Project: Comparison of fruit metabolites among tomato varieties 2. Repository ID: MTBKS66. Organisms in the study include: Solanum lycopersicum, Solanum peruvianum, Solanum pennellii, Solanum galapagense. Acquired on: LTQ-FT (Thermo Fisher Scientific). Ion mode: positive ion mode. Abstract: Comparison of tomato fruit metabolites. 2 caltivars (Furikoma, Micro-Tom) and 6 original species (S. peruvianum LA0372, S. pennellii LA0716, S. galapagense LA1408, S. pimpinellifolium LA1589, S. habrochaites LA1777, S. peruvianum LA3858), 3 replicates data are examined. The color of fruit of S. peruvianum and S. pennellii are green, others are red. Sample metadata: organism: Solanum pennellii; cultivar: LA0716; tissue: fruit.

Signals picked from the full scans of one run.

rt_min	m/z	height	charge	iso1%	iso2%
23.63	835.304	1.6e4	-	-	-
23.63	810.379	1.4e4	-	-	-
23.66	693.277	2.7e4	-	-	-
23.66	469.354	2.0e4	-	-	-
23.66	427.160	1.8e4	-	-	-
23.66	394.327	1.1e4	-	-	-
23.69	266.233	3.7e4	-	-	-
23.69	912.534	2.9e4	-	-	-
23.69	810.434	1.1e4	-	-	-
23.71	493.134	9.6e4	1	24	-
23.71	1375.618	3.4e4	1	76	-
23.71	249.206	3.2e4	-	-	-
23.71	493.127	1.6e4	-	-	-
23.74	1296.169	5.8e4	1	67	-
23.74	1296.503	5.0e4	-	-	-
23.74	1296.838	4.8e4	-	-	-
23.74	378.039	3.0e4	-	-	-
23.74	198.185	1.9e4	-	-	-
23.77	479.213	4.2e4	-	-	-
23.77	497.223	2.8e4	-	-	-
23.77	317.160	2.6e4	-	-	-
23.83	142.098	7.1e4	-	-	-
23.83	1120.591	4.4e4	1	59	-
23.83	560.799	3.2e4	-	-	-
23.83	664.442	2.6e4	-	-	-
23.86	343.102	4.6e4	-	-	-
23.86	454.153	3.3e4	-	-	-
23.86	519.150	3.2e4	-	-	-
23.86	382.029	1.6e4	-	-	-
23.92	391.284	1.1e4	-	-	-
23.94	379.039	6.1e4	1	13	-
23.94	540.947	5.2e4	-	-	-
24.00	609.182	1.0e5	1	30	-
24.00	507.150	7.9e4	-	-	-
24.00	1118.724	3.4e4	-	-	-
24.00	493.134	1.9e4	-	-	-
24.00	1123.678	1.8e4	-	-	-
24.00	1139.652	1.8e4	-	-	-
24.00	241.594	1.3e4	-	-	-
24.03	658.328	3.6e4	-	-	-
24.03	233.102	2.6e4	-	-	-
24.03	338.181	2.3e4	-	-	-
24.06	321.155	3.4e4	-	-	-
24.06	378.039	3.2e4	-	-	-
24.06	525.197	2.7e4	-	-	-
24.06	929.429	2.2e4	-	-	-
24.06	1045.454	1.4e4	-	-	-
24.08	1103.702	1.2e4	-	-	-
24.11	639.192	3.9e4	-	-	-
24.11	249.206	3.2e4	-	-	-
24.20	501.139	3.7e4	-	-	-
24.20	541.281	2.3e4	-	-	-
24.20	330.134	1.7e4	-	-	-
24.23	195.088	1.1e4	-	-	-
24.26	239.212	3.2e4	-	-	-
24.26	695.293	1.3e4	-	-	-
24.26	818.915	1.0e4	-	-	-
24.29	379.038	6.5e4	-	-	-
24.29	1199.605	5.4e4	1	51	-
24.29	625.176	1.7e4	-	-	-
24.35	469.354	2.1e4	-	-	-
24.35	810.879	1.2e4	-	-	-
24.38	377.041	6.1e4	1	9	-
24.38	236.184	5.6e4	-	-	-
24.41	198.185	1.7e4	-	-	-
24.44	142.098	7.2e4	-	-	-
24.44	634.301	3.2e4	-	-	-
24.44	198.185	1.3e4	-	-	-
24.44	309.998	1.2e4	-	-	-
24.47	1050.549	6.7e4	1	59	-
24.47	429.176	2.7e4	-	-	-
24.47	143.118	1.4e4	-	-	-
24.50	527.212	6.2e4	-	-	-
24.50	709.308	3.2e4	-	-	-
24.53	819.402	2.8e4	-	-	-
24.53	493.301	1.7e4	-	-	-
24.53	249.580	1.4e4	-	-	-
24.56	801.391	2.4e4	-	-	-
24.56	381.036	2.2e4	-	-	-
24.56	970.491	1.4e4	-	-	-
24.56	1124.681	1.2e4	-	-	-
24.59	321.155	1.1e5	-	-	-
24.59	1099.600	3.5e4	-	-	-
24.59	609.291	3.0e4	-	-	-
24.59	929.430	2.0e4	-	-	-
24.61	1119.727	2.9e4	-	-	-
24.61	1099.850	2.7e4	-	-	-
24.61	380.028	2.2e4	-	-	-
24.61	437.124	1.8e4	-	-	-
24.61	308.001	1.6e4	-	-	-
24.64	142.098	7.1e4	-	-	-
24.64	266.233	3.8e4	-	-	-
24.67	236.184	5.1e4	-	-	-
24.70	517.780	1.2e4	-	-	-
24.73	657.244	3.6e4	1	47	-
24.73	540.604	1.2e4	3	64	-
24.76	964.432	2.1e4	-	-	-
24.79	309.998	1.2e4	-	-	-
24.82	379.038	6.3e4	-	-	-
24.82	541.281	1.7e4	-	-	-
24.85	807.345	7.7e4	1	51	-
24.85	198.185	1.7e4	-	-	-
24.85	1103.702	1.2e4	-	-	-
24.85	807.327	1.2e4	-	-	-
24.93	224.185	4.9e4	-	-	-
24.96	207.159	5.2e4	-	-	-
24.96	252.217	2.2e4	-	-	-
24.96	541.281	2.0e4	-	-	-
25.00	224.186	1.5e5	1	9	-
25.00	207.159	7.5e4	-	-	-
25.00	216.159	1.7e4	-	-	-
25.00	378.044	1.1e4	-	-	-
25.03	207.160	1.0e5	-	-	-
25.03	229.141	1.9e4	-	-	-
25.03	1287.442	1.8e4	1	79	-
25.03	698.141	1.4e4	-	-	-
25.06	517.127	1.1e5	1	27	18
25.06	696.194	6.6e4	1	41	-
25.06	1357.267	6.1e4	1	49	25
25.06	408.073	2.9e4	-	-	-
25.06	1149.498	1.8e4	2	131	-
25.06	680.193	1.1e4	-	-	-
25.09	207.159	8.6e4	-	-	-
25.09	400.087	1.3e4	-	-	-
25.09	679.117	1.2e4	-	-	-
25.12	455.264	8.4e4	-	-	-
25.12	653.208	6.2e4	-	-	-
25.12	379.039	4.6e4	-	-	-
25.12	378.039	2.9e4	-	-	-
25.16	142.098	6.2e4	-	-	-
25.16	309.998	1.3e4	-	-	-
25.19	807.345	3.1e4	-	-	-
25.22	236.184	5.5e4	-	-	-
25.28	810.433	1.3e4	-	-	-
25.34	335.169	3.7e4	-	-	-
25.37	382.029	1.5e4	-	-	-
25.40	810.900	2.5e4	-	-	-
25.40	336.173	2.2e4	-	-	-
25.40	1031.475	1.4e4	-	-	-
25.43	335.171	1.5e5	1	13	-
25.50	335.170	1.2e5	1	17	-
25.50	507.150	2.0e4	-	-	-
25.53	517.134	1.2e5	1	27	-
25.53	696.193	2.5e4	-	-	-
25.56	517.127	1.7e4	-	-	-
25.56	1035.557	1.6e4	-	-	-
25.56	810.935	1.4e4	-	-	-
25.60	317.159	2.3e4	-	-	-
25.60	391.284	1.2e4	-	-	-
25.63	198.185	1.6e4	-	-	-
25.63	195.088	1.1e4	-	-	-
25.66	619.208	5.7e4	-	-	-
25.66	966.463	2.3e4	-	-	-
25.69	236.184	5.4e4	-	-	-
25.69	207.159	1.6e4	-	-	-
25.69	457.155	1.4e4	-	-	-
25.78	521.158	3.0e4	-	-	-
25.78	578.405	1.4e4	-	-	-
25.78	517.780	1.1e4	-	-	-
25.80	142.098	7.0e4	-	-	-
25.80	143.118	1.4e4	-	-	-
25.83	317.159	4.9e4	-	-	-
25.86	810.900	2.9e4	-	-	-
25.86	799.375	1.9e4	-	-	-
25.86	657.348	1.4e4	-	-	-
25.89	142.098	6.9e4	1	6	-
25.89	236.184	5.9e4	-	-	-
25.89	817.386	1.2e4	-	-	-
25.92	380.032	1.4e5	-	-	-
25.92	686.360	2.3e4	-	-	-
25.92	943.445	2.0e4	-	-	-
25.95	382.029	1.5e4	-	-	-
25.95	198.185	1.4e4	-	-	-
26.05	257.175	2.1e4	-	-	-
26.08	540.612	7.0e4	-	-	-
26.15	378.038	3.2e4	-	-	-
26.15	198.185	1.7e4	-	-	-
26.18	627.270	5.0e4	-	-	-
26.18	625.176	4.9e4	-	-	-
26.18	922.412	2.2e4	-	-	-
26.21	249.206	3.0e4	-	-	-
26.21	239.212	1.5e4	-	-	-
26.24	609.171	4.9e4	-	-	-
26.30	519.150	3.0e4	-	-	-
26.30	541.281	2.1e4	-	-	-
26.37	379.039	6.2e4	-	-	-
26.41	663.171	7.1e4	1	41	-
26.41	235.182	3.0e4	-	-	-
26.41	501.139	2.6e4	-	-	-
26.41	207.159	1.5e4	-	-	-
26.44	540.939	1.2e4	-	-	-
26.48	335.170	6.0e4	-	-	-
26.48	266.233	4.3e4	-	-	-
26.51	142.097	6.6e4	-	-	-
26.51	493.207	3.4e4	-	-	-
26.51	256.588	1.4e4	-	-	-
26.51	1117.612	1.4e4	-	-	-
26.54	335.170	9.0e4	-	-	-
26.54	943.445	2.3e4	-	-	-
26.54	977.999	1.3e4	-	-	-
26.54	269.115	1.2e4	-	-	-
26.58	1117.360	2.2e4	-	-	-
26.58	473.327	2.1e4	-	-	-
26.61	317.161	7.6e4	-	-	-
26.61	378.039	3.3e4	-	-	-
26.61	376.043	3.2e4	-	-	-
26.61	239.212	1.6e4	-	-	-
26.61	789.392	1.3e4	-	-	-
26.65	639.338	1.3e5	1	36	-
26.65	657.348	2.3e4	-	-	-
26.65	639.326	1.7e4	-	-	-
26.65	431.316	1.6e4	-	-	-
26.65	540.604	1.5e4	-	-	-
26.68	724.411	2.0e4	-	-	-
26.68	517.780	1.3e4	-	-	-
26.68	477.285	1.1e4	-	-	-
26.71	671.364	3.5e4	-	-	-
26.71	469.354	2.7e4	-	-	-
26.75	265.143	9.7e4	-	-	-
26.75	377.041	6.9e4	-	-	-
26.78	266.233	3.5e4	-	-	-
26.78	541.281	2.4e4	-	-	-
26.78	382.029	1.5e4	-	-	-
26.86	1034.553	2.8e4	-	-	-
26.89	224.186	2.1e4	-	-	-
26.93	249.206	2.8e4	-	-	-
26.96	381.035	2.2e4	-	-	-
27.00	198.185	1.5e4	-	-	-
27.03	377.042	5.6e4	-	-	-
27.10	230.175	6.2e4	-	-	-
27.10	143.118	1.4e4	-	-	-
27.13	1108.553	2.3e4	-	-	-
27.13	812.418	1.1e4	-	-	-
27.17	380.033	1.2e5	-	-	-
27.17	142.097	6.8e4	-	-	-
27.20	641.249	2.6e4	-	-	-
27.20	198.185	1.3e4	-	-	-
27.20	1101.661	1.2e4	-	-	-
27.23	380.032	1.3e5	-	-	-
27.30	815.367	1.1e4	-	-	-
27.34	1113.109	1.7e4	-	-	-
27.38	1113.610	4.1e4	-	-	-
27.38	1113.359	2.8e4	2	69	-
27.38	540.605	1.8e4	-	-	-
27.38	224.186	1.6e4	-	-	-
27.38	810.373	1.2e4	-	-	-
27.45	507.149	5.3e4	-	-	-
27.45	309.998	1.5e4	-	-	-
27.49	236.184	5.0e4	-	-	-
27.49	803.406	3.0e4	1	36	-
27.49	785.395	1.9e4	-	-	-
27.56	378.040	2.7e4	-	-	-
27.64	143.118	1.2e4	-	-	-
27.67	266.233	3.7e4	-	-	-
27.67	207.159	1.0e4	-	-	-
27.75	239.212	1.4e4	-	-	-
27.75	810.878	1.1e4	-	-	-
27.77	380.032	1.4e5	-	-	-
27.77	379.038	6.7e4	-	-	-
27.81	377.042	6.5e4	-	-	-
27.81	657.347	1.4e4	-	-	-
27.84	610.294	1.3e4	-	-	-
27.90	378.026	1.6e4	-	-	-
27.94	198.185	1.6e4	-	-	-
28.07	379.038	6.3e4	-	-	-
28.07	378.039	3.0e4	-	-	-
28.11	810.397	3.8e4	1	40	-
28.11	224.186	1.5e4	-	-	-
28.18	142.097	6.8e4	-	-	-
28.25	249.206	3.1e4	-	-	-
28.29	207.159	1.2e4	-	-	-
28.32	815.239	2.7e4	-	-	-
28.36	380.032	1.4e5	-	-	-
28.36	273.076	2.1e4	-	-	-
28.39	637.322	6.1e4	1	38	-
28.39	249.206	2.5e4	-	-	-
28.39	309.998	1.4e4	-	-	-
28.43	655.332	2.8e4	1	41	-
28.43	812.420	1.1e4	-	-	-
28.43	637.310	1.1e4	-	-	-
28.46	540.947	5.9e4	-	-	-
28.46	1028.835	2.0e4	-	-	-
28.50	1090.357	5.9e4	-	-	-
28.50	1090.106	4.2e4	2	120	-
28.50	1029.086	2.2e4	2	65	-
28.50	1089.855	2.1e4	-	-	-
28.50	690.369	1.6e4	-	-	-
28.54	1090.858	3.0e4	-	-	-
28.58	823.411	2.3e4	-	-	-
28.58	641.353	1.2e4	-	-	-
28.58	143.118	1.2e4	-	-	-
28.62	142.097	6.5e4	-	-	-
28.62	403.196	1.3e4	-	-	-
28.65	308.001	1.5e4	-	-	-
28.77	380.032	1.4e5	-	-	-
28.77	236.184	6.5e4	-	-	-
28.77	540.604	1.6e4	-	-	-
28.87	239.212	1.8e4	-	-	-
28.91	377.041	7.5e4	-	-	-
28.94	142.098	6.3e4	-	-	-
28.94	266.233	3.6e4	-	-	-
29.02	996.314	2.0e4	-	-	-
29.02	996.065	1.9e4	-	-	-
29.02	1327.748	1.8e4	-	-	-
29.06	783.379	1.2e4	-	-	-
29.09	249.206	3.0e4	-	-	-
29.09	810.900	3.0e4	-	-	-
29.13	801.390	3.6e4	1	45	-
29.16	142.097	6.9e4	-	-	-
29.16	469.354	3.3e4	-	-	-
29.16	378.038	3.3e4	-	-	-
29.20	207.159	1.1e4	-	-	-
29.26	379.038	7.5e4	1	9	-
29.26	236.184	6.3e4	-	-	-
29.37	545.944	1.2e4	-	-	-
29.37	1120.728	1.1e4	-	-	-
29.41	236.184	7.1e4	-	-	-
29.41	266.233	3.7e4	-	-	-
29.45	627.337	3.8e4	-	-	-
29.45	609.326	1.8e4	-	-	-
29.45	198.185	1.6e4	-	-	-
29.45	143.118	1.2e4	-	-	-
29.45	1086.076	1.1e4	-	-	-
29.49	142.097	6.7e4	-	-	-
29.49	1086.359	6.7e4	2	71	-
29.49	1086.109	4.7e4	2	109	-
29.49	1085.857	1.8e4	-	-	-
29.49	1086.327	1.2e4	-	-	-
29.61	249.206	3.4e4	-	-	-
29.61	224.186	1.6e4	-	-	-
29.65	1024.836	5.3e4	2	94	-
29.73	1025.087	5.8e4	-	-	-
29.73	1025.589	3.0e4	-	-	-
29.73	1024.585	2.6e4	-	-	-
29.77	236.184	6.5e4	-	-	-
29.77	810.879	1.2e4	-	-	-
29.77	540.939	1.1e4	-	-	-
29.80	992.065	1.8e4	-	-	-
29.84	236.184	6.2e4	-	-	-
29.84	1322.083	2.5e4	-	-	-
29.84	1322.752	1.8e4	-	-	-
29.88	1322.419	2.3e4	-	-	-
29.88	382.029	1.8e4	-	-	-
29.92	625.255	2.7e4	-	-	-
29.92	991.815	2.0e4	2	87	-
29.92	224.186	1.4e4	-	-	-
29.92	992.567	1.3e4	-	-	-
29.96	378.039	3.5e4	-	-	-
29.99	380.032	1.6e5	1	17	-
29.99	142.098	6.6e4	-	-	-
29.99	470.357	1.2e4	-	-	-
29.99	607.265	1.1e4	-	-	-
29.99	812.419	1.1e4	-	-	-
30.03	309.998	1.8e4	-	-	-
30.11	654.320	1.2e4	-	-	-
30.14	379.038	7.8e4	-	-	-
30.18	818.913	1.5e4	-	-	-
30.21	380.032	1.6e5	-	-	-
30.21	379.039	7.1e4	-	-	-
30.21	540.946	6.8e4	-	-	-
30.21	198.185	1.4e4	-	-	-
30.25	540.604	1.6e4	3	79	-
30.28	377.041	8.1e4	-	-	-
30.28	142.097	5.5e4	-	-	-
30.32	378.039	3.3e4	-	-	-
30.32	653.316	3.0e4	-	-	-
30.32	523.257	1.5e4	-	-	-
30.38	249.206	2.5e4	-	-	-
30.47	812.419	1.1e4	-	-	-
30.61	540.946	5.9e4	-	-	-
30.64	818.412	1.9e4	-	-	-
30.67	142.097	6.2e4	-	-	-
30.67	1025.086	1.2e4	-	-	-
30.70	623.342	6.8e4	1	35	-
30.70	266.233	3.7e4	-	-	-
30.70	676.390	1.9e4	-	-	-
30.70	810.376	1.2e4	-	-	-
30.73	641.353	3.3e4	1	38	-
30.73	810.900	3.2e4	-	-	-
30.73	523.257	2.0e4	-	-	-
30.75	464.421	3.5e4	-	-	-
30.75	810.432	1.5e4	2	88	-
30.75	655.369	1.3e4	-	-	-
30.78	142.098	6.1e4	-	-	-
30.81	343.295	7.5e4	-	-	-
30.81	470.357	1.1e4	-	-	-
30.84	198.185	1.5e4	-	-	-
30.90	811.918	3.2e4	-	-	-
30.94	1118.722	3.9e4	-	-	-
30.94	249.206	3.0e4	-	-	-
30.94	382.029	1.8e4	-	-	-
30.94	309.998	1.6e4	-	-	-
30.97	380.032	1.7e5	-	-	-
30.97	611.287	3.4e4	-	-	-
31.01	239.212	1.8e4	-	-	-
31.01	224.186	1.6e4	-	-	-
31.04	235.183	3.5e4	1	20	-
31.04	266.233	3.4e4	-	-	-
31.04	378.040	3.3e4	-	-	-
31.04	198.185	1.4e4	-	-	-
